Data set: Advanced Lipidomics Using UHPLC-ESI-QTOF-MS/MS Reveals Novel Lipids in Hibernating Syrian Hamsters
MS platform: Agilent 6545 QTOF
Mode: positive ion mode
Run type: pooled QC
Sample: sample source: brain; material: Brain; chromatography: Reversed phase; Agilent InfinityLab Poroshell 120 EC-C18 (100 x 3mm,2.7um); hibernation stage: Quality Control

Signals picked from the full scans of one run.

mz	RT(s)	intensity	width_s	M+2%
429.290	371	3.6e3	8	-
423.336	371	3.4e3	8	-
900.550	371	2.8e3	6	-
457.320	371	2.4e3	8	-
900.892	371	1.7e3	8	-
691.561	371	1.6e3	6	-
415.273	371	1.4e3	6	-
826.594	371	1.2e3	14	-
762.574	371	1.2e3	6	-
821.533	371	1.1e3	8	-
654.523	371	1.1e3	8	-
1249.187	371	1.0e3	5	-
876.585	371	9.9e2	4	-
515.347	371	8.1e2	8	-
1546.881	372	8.0e3	6	35
830.494	372	3.3e3	13	-
704.522	372	3.2e3	14	-
906.524	372	2.5e3	10	-
1590.845	372	1.8e3	6	36
1181.750	372	1.6e3	7	-
889.899	372	1.3e3	7	-
366.139	372	1.3e3	6	-
733.570	372	1.1e3	10	-
773.945	372	8.9e2	8	-
728.599	372	8.1e2	10	-
884.543	373	7.7e3	13	-
829.569	373	6.3e3	5	16
575.503	373	3.7e3	12	-
852.475	373	1.6e3	15	-
750.542	373	1.3e3	9	-
874.459	373	1.2e3	14	-
769.499	373	1.1e3	7	-
806.918	373	1.0e3	8	-
950.488	373	7.8e2	11	-
553.389	374	4.8e3	7	13
793.498	374	4.2e3	6	14
771.517	374	3.7e3	6	13
788.543	374	3.4e3	7	-
815.481	374	2.2e3	7	-
890.600	374	1.9e3	5	34
928.506	375	1.0e3	17	-
569.383	376	1.1e3	25	-
832.548	376	9.0e2	7	-
853.479	376	8.4e2	14	-
748.528	377	1.5e3	8	-
900.473	378	1.7e3	16	-
734.497	378	1.3e3	16	-
858.506	379	5.4e3	6	20
878.491	379	2.8e3	13	107
894.577	379	1.2e3	7	-
862.606	379	1.2e3	14	-
776.563	379	1.1e3	8	-
826.537	379	7.8e2	14	-
202.217	379	7.5e2	184	-
856.509	380	4.6e3	15	-
445.369	380	3.1e3	15	-
564.429	380	2.3e3	25	27
383.331	380	2.0e3	9	-
840.582	380	8.5e2	6	-
607.459	380	8.0e2	23	-
754.537	381	1.8e3	8	-
982.476	381	9.2e2	12	-
171.155	381	7.5e2	52	-
868.519	382	3.8e3	6	21
819.514	382	3.7e3	7	18
814.558	382	3.6e3	7	16
797.532	382	2.5e3	7	-
717.576	382	1.7e3	8	-
841.495	382	1.7e3	7	-
950.516	382	1.2e3	6	-
788.589	382	9.5e2	8	-
178.132	382	7.6e2	7	-
766.580	383	6.4e3	6	15
912.622	383	4.3e3	6	25
626.522	383	3.6e3	9	-
494.566	383	2.8e3	24	-
731.541	383	2.6e3	18	-
677.558	383	1.0e3	6	-
876.550	384	2.1e3	7	-
784.511	386	8.8e3	14	-
828.476	386	1.5e3	16	-
699.551	386	1.1e3	34	-
152.107	386	8.5e2	76	-
721.585	387	8.4e3	7	10
806.493	387	2.4e3	17	-
126.111	387	1.9e3	174	-
446.371	387	1.0e3	15	-
762.507	388	7.4e3	7	21
743.567	388	1.1e3	7	-
866.601	388	1.0e3	7	-
752.522	389	6.3e3	7	-
495.569	389	1.4e3	22	-
757.478	389	1.2e3	7	-
735.499	389	9.7e2	22	-
793.549	390	8.5e3	7	14
601.518	390	3.9e3	8	15
241.039	390	7.8e2	97	-
955.491	391	1.5e3	8	-
795.515	391	1.1e3	7	-
977.473	391	8.9e2	8	-
730.538	392	6.9e3	17	-
760.512	392	2.4e3	22	-
657.234	392	2.3e3	8	-
689.557	392	1.8e3	6	-
966.481	392	1.3e3	6	-
1209.782	392	1.1e3	8	-
688.492	392	9.1e2	5	-
802.536	392	9.1e2	8	-
1231.765	392	8.6e2	6	-
477.368	392	8.0e2	42	-
842.590	392	8.0e2	8	-
832.507	393	2.4e3	22	-
854.492	393	1.4e3	18	-
838.606	393	1.2e3	8	-
717.576	394	1.3e3	12	-
339.289	394	9.0e2	11	-
613.519	395	2.7e3	7	-
678.506	395	1.9e3	8	-
895.531	395	1.2e3	7	-
554.441	395	1.2e3	6	-
549.488	395	1.1e3	7	-
873.548	395	1.0e3	7	-
810.527	396	8.4e3	17	-
719.533	396	4.7e3	7	-
740.527	396	3.1e3	7	-
659.515	396	1.6e3	8	-
698.499	396	1.3e3	7	-
770.613	396	9.8e2	7	-
876.473	396	8.6e2	17	-
428.377	396	7.7e2	48	-
852.525	397	8.7e3	7	-
808.560	397	8.7e3	7	-
710.593	397	8.3e3	7	14
819.564	397	7.9e3	6	17
888.621	397	2.5e3	6	18
934.528	397	2.2e3	7	-
848.591	397	1.2e3	5	-
1040.473	397	1.0e3	7	-
778.537	398	2.9e3	9	-
685.530	398	2.3e3	7	-
790.549	398	1.4e3	13	-
445.380	398	1.0e3	7	-
937.505	398	7.7e2	6	-
783.494	399	1.0e3	8	-
585.524	399	8.6e2	7	-
804.553	400	5.9e3	7	-
385.346	401	5.5e3	7	-
760.496	402	2.7e3	6	-
782.474	402	1.3e3	7	-
826.594	402	7.9e2	7	-
827.601	403	1.1e3	6	-
838.538	404	2.6e3	8	19
733.477	404	1.8e3	7	-
711.495	404	1.6e3	7	-
599.503	404	1.4e3	8	-
755.459	404	9.4e2	6	-
926.574	404	8.6e2	7	-
792.553	405	2.4e3	12	-
816.554	405	1.0e3	7	-
874.606	406	8.1e2	7	-
611.539	407	1.3e3	7	-
445.376	407	1.2e3	23	-
551.503	408	4.5e3	7	11
702.537	408	1.2e3	49	-
715.573	408	8.0e2	6	-
833.511	409	1.8e3	9	-
855.496	409	9.2e2	9	-
746.612	409	7.7e2	5	-
893.549	409	7.6e2	7	-
762.506	410	3.8e3	7	-
718.538	410	2.1e3	18	-
723.587	411	8.7e2	8	-
754.618	411	8.5e2	16	-
600.470	412	1.8e3	66	-
822.528	412	1.7e3	18	30
465.390	412	1.2e3	11	-
714.506	412	1.2e3	8	-
864.623	412	8.5e2	12	-
242.284	412	8.0e2	20	-
795.564	413	5.8e3	8	14
754.537	413	5.7e3	8	-
759.493	413	1.5e3	8	-
737.509	413	1.2e3	6	-
828.551	413	1.0e3	6	-
833.582	413	9.7e2	9	-
254.139	413	8.8e2	159	-
824.584	413	7.5e2	5	-
241.003	414	1.6e3	60	-
750.507	414	8.8e2	6	-
745.549	415	2.0e3	8	-
704.523	415	1.6e3	8	-
361.274	415	1.2e3	9	-
178.125	415	1.1e3	53	-
862.625	415	1.1e3	8	-
880.584	416	2.5e3	7	25
818.569	416	1.3e3	11	-
468.441	417	5.5e3	7	-
859.530	417	5.1e3	11	-
881.512	417	3.4e3	9	16
856.584	418	2.7e3	9	-
